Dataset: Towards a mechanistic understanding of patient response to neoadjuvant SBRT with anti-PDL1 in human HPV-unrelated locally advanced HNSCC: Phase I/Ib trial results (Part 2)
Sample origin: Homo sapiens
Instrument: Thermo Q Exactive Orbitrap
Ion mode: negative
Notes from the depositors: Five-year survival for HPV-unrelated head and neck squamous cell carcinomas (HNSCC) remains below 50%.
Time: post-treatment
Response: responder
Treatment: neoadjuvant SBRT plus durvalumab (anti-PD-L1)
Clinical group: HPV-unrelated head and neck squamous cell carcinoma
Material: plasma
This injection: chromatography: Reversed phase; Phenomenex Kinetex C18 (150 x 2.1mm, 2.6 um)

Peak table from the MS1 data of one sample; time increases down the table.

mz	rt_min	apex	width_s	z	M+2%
227.092	1.76	4.2e4	3	-	-
148.039	1.76	3.6e4	3	-	-
207.942	1.76	3.6e4	4	-	-
361.166	1.76	3.5e4	2	-	-
353.161	1.76	3.3e4	3	-	-
236.971	1.76	3.3e4	5	-	-
329.160	1.76	2.5e4	2	-	-
259.155	1.77	1.1e5	3	-	-
328.162	1.77	7.8e4	2	-	-
271.155	1.77	6.8e4	3	-	-
160.938	1.77	4.6e4	4	-	-
163.951	1.77	4.1e4	4	-	-
192.928	1.77	3.1e4	6	-	-
241.057	1.77	2.6e4	4	-	-
162.933	1.77	1.8e4	5	-	-
148.949	1.77	1.6e4	3	-	-
161.063	1.77	1.4e4	3	-	-
88.011	1.77	1.3e4	32	-	-
231.123	1.78	1.5e5	2	-	-
217.017	1.78	1.0e5	2	-	-
627.375	1.78	9.5e4	2	-	-
215.038	1.78	9.1e4	2	-	-
413.201	1.78	8.3e4	2	-	-
195.066	1.78	4.5e4	3	-	-
225.022	1.78	4.3e4	1	-	-
269.139	1.78	3.6e4	6	-	-
239.128	1.78	3.0e4	3	-	-
90.932	1.78	2.6e4	4	-	-
93.000	1.78	2.3e4	5	-	-
139.075	1.78	2.1e4	7	-	-
446.291	1.78	2.0e4	3	-	-
313.166	1.78	1.6e4	5	-	-
126.055	1.78	1.5e4	15	-	-
201.113	1.79	1.7e5	2	-	-
204.946	1.79	1.4e5	3	-	-
183.102	1.79	6.0e4	8	-	-
567.317	1.79	6.0e4	4	1	-
179.070	1.79	5.9e4	3	-	-
464.302	1.79	5.0e4	2	-	-
363.060	1.79	5.0e4	4	-	-
497.276	1.79	4.7e4	2	-	-
241.081	1.79	4.5e4	3	-	-
283.155	1.79	3.7e4	6	-	-
321.147	1.79	3.6e4	2	-	-
499.292	1.79	3.4e4	1	-	-
353.032	1.79	3.2e4	4	-	-
237.077	1.79	2.8e4	4	-	-
208.940	1.79	2.5e4	3	-	-
151.075	1.79	2.5e4	3	-	-
342.000	1.79	2.2e4	5	-	-
127.112	1.79	1.6e4	2	-	-
169.122	1.79	1.4e4	5	-	-
275.150	1.79	1.3e4	5	-	-
248.080	1.79	1.4e5	2	2	-
180.102	1.79	1.3e5	1	-	-
225.124	1.79	9.4e4	2	-	-
300.044	1.79	6.3e4	4	-	-
565.302	1.79	3.9e4	2	-	-
141.091	1.79	3.8e4	8	-	-
113.023	1.79	3.7e4	7	-	-
227.040	1.79	3.4e4	4	-	-
193.086	1.79	2.6e4	7	-	-
229.054	1.80	1.2e5	2	-	-
115.919	1.80	6.8e4	7	-	-
163.839	1.80	1.4e4	2	-	-
225.113	1.81	5.2e4	3	-	-
251.038	1.81	4.2e4	2	-	-
287.150	1.81	3.1e4	6	-	-
223.101	1.81	2.3e4	5	-	-
255.088	1.81	1.8e4	2	-	-
152.967	1.81	1.4e4	4	-	-
397.205	1.82	1.5e5	2	-	-
101.059	1.82	1.1e5	62	-	-
213.113	1.82	8.7e4	3	-	-
211.097	1.82	5.5e4	3	-	-
160.934	1.82	5.0e4	7	-	-
377.021	1.82	4.1e4	4	-	-
503.322	1.82	4.1e4	3	-	-
168.102	1.82	3.3e4	3	-	-
265.093	1.82	2.7e4	6	-	-
122.023	1.82	2.7e4	15	-	-
433.281	1.82	2.6e4	2	-	-
273.171	1.82	2.4e4	9	-	-
297.134	1.82	2.3e4	2	-	-
236.979	1.82	2.3e4	2	-	-
341.003	1.82	2.3e4	4	-	-
343.140	1.82	2.3e4	2	-	-
209.085	1.82	2.2e4	4	-	-
155.081	1.82	2.0e4	4	-	-
307.053	1.82	1.7e4	5	-	-
329.109	1.82	1.6e4	6	-	-
165.836	1.82	1.4e4	2	-	-
135.970	1.82	1.4e4	7	-	-
245.176	1.82	1.3e4	8	-	-
143.045	1.82	1.3e4	4	-	-
343.155	1.82	1.2e4	2	-	-
327.181	1.82	1.2e4	6	-	-
136.890	1.82	1.7e5	4	-	-
221.067	1.82	1.6e5	5	-	-
117.927	1.82	1.3e5	64	1	-
255.233	1.82	9.2e4	30	1	-
345.050	1.82	9.0e4	8	-	-
165.055	1.82	8.4e4	2	-	-
403.195	1.82	8.3e4	2	-	-
100.932	1.82	6.7e4	2	-	-
165.070	1.82	6.6e4	1	-	-
267.073	1.82	6.3e4	5	-	-
359.066	1.82	5.8e4	7	-	-
301.041	1.82	5.7e4	4	-	-
323.090	1.82	5.7e4	2	-	-
135.894	1.82	5.5e4	5	-	-
443.141	1.82	5.2e4	6	1	-
222.120	1.82	4.8e4	9	-	-
237.113	1.82	4.6e4	2	-	-
276.054	1.82	4.5e4	4	-	-
144.922	1.82	4.4e4	5	-	-
118.925	1.82	4.2e4	14	-	-
371.045	1.82	3.6e4	2	-	-
339.003	1.82	3.4e4	2	-	-
231.160	1.82	3.3e4	5	-	-
153.055	1.82	3.3e4	2	-	-
197.118	1.82	3.3e4	6	-	-
297.065	1.82	3.0e4	6	-	-
187.009	1.82	2.9e4	4	-	-
295.155	1.82	2.9e4	2	-	-
302.073	1.82	2.8e4	5	-	-
363.942	1.82	2.6e4	2	-	-
549.306	1.82	2.6e4	1	-	-
99.044	1.82	2.6e4	12	-	-
76.968	1.82	2.5e4	6	-	-
401.916	1.82	2.3e4	3	-	-
208.104	1.82	2.3e4	9	-	-
181.086	1.82	2.2e4	9	-	-
279.048	1.82	2.1e4	2	-	-
155.864	1.82	2.1e4	4	-	-
92.926	1.82	2.1e4	9	-	-
281.088	1.82	2.1e4	3	-	-
196.842	1.82	2.1e4	6	-	-
99.924	1.82	2.0e4	5	-	-
378.241	1.82	1.8e4	9	-	-
158.911	1.82	1.8e4	8	-	-
311.150	1.82	1.7e4	4	-	-
94.924	1.82	1.7e4	9	-	-
579.349	1.82	1.6e4	5	-	-
159.938	1.82	1.6e4	5	-	-
305.032	1.82	1.6e4	6	-	-
307.065	1.82	1.5e4	4	-	-
80.024	1.82	1.5e4	2	-	-
84.021	1.82	1.5e4	6	-	-
301.202	1.82	1.5e4	8	-	-
278.051	1.82	1.4e4	4	-	-
205.107	1.82	1.4e4	6	-	-
281.249	1.82	1.3e4	2	-	-
165.091	1.82	1.2e4	2	-	-
125.054	1.82	1.2e4	8	-	-
716.265	1.82	1.2e4	5	-	-
246.905	1.83	1.6e5	2	-	-
244.908	1.83	1.5e5	2	-	-
149.060	1.83	1.4e5	3	-	-
199.133	1.83	1.2e5	3	-	-
183.138	1.83	6.4e4	2	-	-
736.420	1.83	6.3e4	2	-	-
249.153	1.83	3.7e4	2	-	-
153.867	1.83	3.5e4	6	-	-
132.899	1.83	3.2e4	4	-	-
346.993	1.83	2.3e4	26	-	-
137.891	1.83	2.0e4	4	-	-
223.097	1.83	1.9e4	3	-	-
137.939	1.83	1.8e4	9	-	-
183.015	1.83	1.4e4	7	-	-
198.839	1.83	1.2e4	5	-	-
178.086	1.83	1.2e4	2	-	-
155.045	1.83	1.1e4	8	-	-
114.933	1.84	4.3e4	66	-	-
253.108	1.84	3.2e4	6	-	-
227.128	1.84	1.6e5	5	-	-
195.102	1.84	1.1e5	2	-	-
188.071	1.84	6.4e4	2	-	-
287.186	1.84	2.5e4	4	-	-
608.318	1.84	1.8e4	4	-	-
532.298	1.84	1.5e4	4	-	-
290.197	1.85	1.7e5	3	-	-
187.133	1.85	1.7e5	3	1	-
237.098	1.85	1.1e5	9	-	-
304.213	1.85	1.0e5	1	-	-
564.331	1.85	8.8e4	5	1	-
397.223	1.85	5.6e4	1	-	-
530.302	1.85	3.9e4	5	-	-
590.346	1.85	3.6e4	8	1	-
195.810	1.85	3.3e4	7	-	-
558.332	1.85	1.8e4	10	-	-
160.910	1.85	1.8e4	8	-	-
346.050	1.85	1.8e4	7	-	-
136.015	1.85	1.7e4	2	-	-
253.093	1.85	1.7e4	9	-	-
297.171	1.85	1.6e4	7	-	-
141.066	1.85	8.8e3	7	-	-
582.378	1.86	1.1e5	9	1	-
412.967	1.86	9.8e4	1	-	-
283.104	1.86	9.8e4	8	-	-
172.105	1.86	8.6e4	4	-	-
272.187	1.86	5.6e4	2	-	-
213.149	1.86	5.0e4	3	-	-
251.128	1.86	4.6e4	3	-	-
578.346	1.86	4.6e4	6	-	-
297.119	1.86	4.3e4	9	-	-
135.944	1.86	4.1e4	9	-	-
253.144	1.86	3.9e4	3	-	-
286.202	1.86	3.8e4	2	-	-
226.181	1.86	3.7e4	2	-	-
209.081	1.86	3.3e4	3	-	-
281.139	1.86	3.0e4	2	-	-
127.075	1.86	2.6e4	6	-	-
182.988	1.86	2.6e4	4	-	-
301.165	1.86	2.4e4	9	-	-
134.023	1.86	1.7e4	3	-	-
604.362	1.86	1.7e4	9	-	-
127.112	1.86	1.7e4	3	-	-
419.151	1.86	1.7e4	4	-	-
251.113	1.86	1.7e4	7	-	-
249.113	1.86	1.6e4	3	-	-
119.034	1.86	1.2e4	9	-	-
92.032	1.86	1.2e4	11	-	-
288.182	1.86	9.3e3	3	-	-
191.019	1.87	1.8e4	8	-	-
119.946	1.87	8.8e3	4	-	-
165.040	1.87	1.1e5	2	-	-
225.062	1.87	3.9e4	2	-	-
211.046	1.87	2.7e4	2	-	-
161.099	1.88	8.1e4	8	-	-
197.807	1.88	4.9e4	7	-	-
223.028	1.88	3.5e4	2	-	-
295.086	1.88	3.2e4	9	-	-
169.122	1.88	2.9e4	2	-	-
199.804	1.88	2.3e4	7	-	-
299.186	1.88	2.3e4	9	-	-
209.118	1.88	1.4e4	6	-	-
570.368	1.88	1.3e4	7	-	-
313.114	1.88	1.2e4	8	-	-
302.197	1.88	1.1e4	5	-	-
226.144	1.88	1.0e4	4	-	-
258.171	1.88	1.0e4	3	-	-
127.014	1.88	9.8e3	2	-	-
167.070	1.88	9.7e3	3	-	-
137.071	1.88	7.2e3	9	-	-
310.163	1.89	5.6e4	1	-	-
278.153	1.89	4.6e4	2	-	-
225.149	1.89	1.9e4	8	-	-
254.176	1.90	5.3e4	3	-	-
189.055	1.90	4.3e4	2	-	-
449.254	1.90	3.5e4	2	-	-
227.165	1.90	3.5e4	2	-	-
329.233	1.90	1.7e4	3	-	-
566.346	1.90	1.2e5	3	1	-
580.362	1.90	7.7e4	3	1	-
325.166	1.90	3.8e4	2	-	-
281.176	1.90	9.1e3	2	-	-
240.160	1.91	1.6e5	4	1	-
802.561	1.91	1.5e5	16	-	-
151.039	1.91	1.3e5	2	-	-
138.018	1.91	1.1e5	3	-	-
201.149	1.91	8.9e4	2	-	-
804.575	1.91	6.1e4	14	1	14
747.566	1.91	5.6e4	12	1	-
263.129	1.91	4.7e4	2	-	-
761.582	1.91	3.8e4	9	1	-
315.181	1.91	3.7e4	2	-	-
429.180	1.91	2.5e4	13	1	-
392.976	1.91	2.4e4	2	-	-
269.176	1.91	2.1e4	8	-	-
819.593	1.91	1.6e4	7	-	-
857.675	1.91	1.4e4	14	1	-
832.604	1.91	1.3e4	14	-	-
180.033	1.91	1.2e4	12	-	-
327.218	1.91	9.1e3	8	-	-
871.690	1.91	9.1e3	5	-	-
482.254	1.91	8.8e3	3	-	-
391.289	1.91	7.6e3	11	-	-
157.061	1.91	7.5e3	2	-	-
281.125	1.91	6.9e3	3	-	-
139.061	1.91	6.4e3	8	-	-
329.288	1.91	6.4e3	10	-	-
816.576	1.92	9.3e4	15	1	-
235.082	1.92	6.0e4	2	-	-
826.561	1.92	4.8e4	16	1	-
840.576	1.92	3.1e4	10	1	-
844.607	1.92	3.0e4	18	1	-
309.153	1.92	1.7e4	2	-	-
745.550	1.92	1.6e4	10	-	-
366.165	1.92	1.5e4	12	-	-
868.607	1.92	1.4e4	14	-	-
407.265	1.92	1.4e4	13	-	-
200.137	1.92	1.2e4	3	-	-
855.596	1.92	1.2e4	13	-	-
759.566	1.92	1.1e4	8	-	-
267.160	1.92	1.0e4	10	-	-
773.582	1.92	7.3e3	9	-	-
788.545	1.92	6.2e3	8	-	-
309.280	1.92	6.2e3	4	-	-
619.289	1.93	1.2e5	2	1	-
219.105	1.93	1.1e5	2	-	-
150.001	1.93	1.0e5	2	-	-
595.289	1.93	8.2e4	2	-	-
281.088	1.93	4.7e4	2	-	-
211.133	1.93	3.5e4	3	-	-
163.075	1.93	2.4e4	5	-	-
221.103	1.93	2.1e4	6	-	-
79.955	1.93	1.9e4	2	-	-
241.180	1.93	1.9e4	2	-	-
168.029	1.93	1.5e4	3	-	-
389.275	1.93	1.1e4	12	-	-
125.096	1.93	1.1e4	3	-	-
444.142	1.93	9.2e3	6	-	-
267.109	1.93	9.1e3	6	-	-
351.203	1.94	1.7e5	10	1	-
803.564	1.94	7.9e4	13	-	-
256.192	1.94	6.3e4	2	-	-
453.271	1.94	5.8e4	18	-	-
830.592	1.94	4.9e4	16	-	-
357.123	1.94	2.6e4	10	-	-
411.170	1.94	2.1e4	14	-	-
792.532	1.94	1.9e4	12	1	-
829.580	1.94	1.9e4	16	-	-
242.148	1.94	1.6e4	3	-	-
371.138	1.94	1.4e4	10	-	-
775.598	1.94	1.3e4	12	-	-
443.196	1.94	9.3e3	8	-	-
789.613	1.94	8.6e3	8	-	-
852.575	1.94	7.8e3	12	-	-
749.575	1.94	7.7e3	9	-	-
255.160	1.95	3.9e4	5	-	-
842.591	1.95	2.2e4	17	1	-
323.169	1.95	1.5e4	2	-	-
719.535	1.95	9.8e3	4	-	-
737.538	1.95	7.8e3	6	-	-
869.611	1.95	5.8e3	10	-	-
309.174	1.95	1.6e5	2	-	-
279.164	1.95	1.5e5	2	1	-
290.197	1.95	2.9e4	2	-	-
287.223	1.95	9.4e3	5	-	-
277.144	1.95	8.9e3	7	-	-
217.144	1.95	6.7e3	3	-	-
267.124	1.96	1.6e5	2	-	-
530.302	1.96	1.5e5	4	1	24
129.091	1.96	1.0e5	6	1	-
597.305	1.96	9.5e4	2	-	-
480.309	1.96	9.0e4	7	1	-
305.216	1.96	7.9e4	2	-	-
141.091	1.96	4.3e4	2	-	-
557.321	1.96	3.7e4	5	-	-
152.034	1.96	2.5e4	2	-	-
272.187	1.96	2.0e4	2	-	-
608.318	1.96	1.9e4	4	-	-
612.261	1.96	1.4e4	4	-	-
622.334	1.96	1.1e4	2	-	-
403.289	1.96	9.2e3	7	-	-
537.331	1.96	4.3e3	2	-	-
353.200	1.97	1.1e5	2	-	-
215.165	1.97	8.8e4	2	-	-
433.236	1.97	2.4e4	2	-	-
183.010	1.97	1.1e4	4	-	-
449.294	1.97	6.1e3	6	-	-
323.190	1.98	4.9e4	2	-	-
397.226	1.98	4.3e4	2	-	-
165.091	1.99	1.6e5	3	1	-
199.133	1.99	1.2e5	3	-	-
367.215	1.99	3.0e4	2	-	-
319.231	1.99	1.5e4	2	-	-
281.176	1.99	6.7e3	4	-	-
714.509	1.99	5.0e3	3	-	-
270.208	2.00	1.1e5	2	-	-
599.321	2.00	8.9e4	2	-	-
213.149	2.00	7.0e4	3	1	-
365.164	2.00	6.5e4	12	-	-
283.191	2.00	5.5e4	6	1	-
201.149	2.00	5.4e4	2	-	-
177.091	2.00	3.6e4	2	-	-
307.195	2.00	2.5e4	3	-	-
112.987	2.00	2.5e4	10	-	-
268.192	2.00	1.6e4	4	-	-
285.207	2.00	1.6e4	3	-	-
341.174	2.00	1.5e4	4	-	-
800.545	2.00	1.0e4	11	-	-
223.028	2.00	1.0e4	2	-	-
311.186	2.00	8.6e3	2	-	-
383.175	2.00	7.5e3	9	-	-
409.236	2.00	7.1e3	3	-	-
244.932	2.00	4.9e3	5	-	-
403.325	2.00	4.8e3	3	-	-
829.643	2.00	4.4e3	5	-	-
405.304	2.00	3.7e3	3	-	-
257.176	2.00	8.6e4	3	1	-
556.318	2.00	3.7e4	3	-	-
583.337	2.00	1.3e4	3	-	-
558.315	2.00	7.2e3	2	-	-
814.561	2.00	5.4e3	7	-	-
803.626	2.01	5.3e3	5	-	-
828.576	2.03	3.9e4	16	-	-
229.180	2.03	2.8e4	2	-	-
831.596	2.03	2.3e4	16	-	-
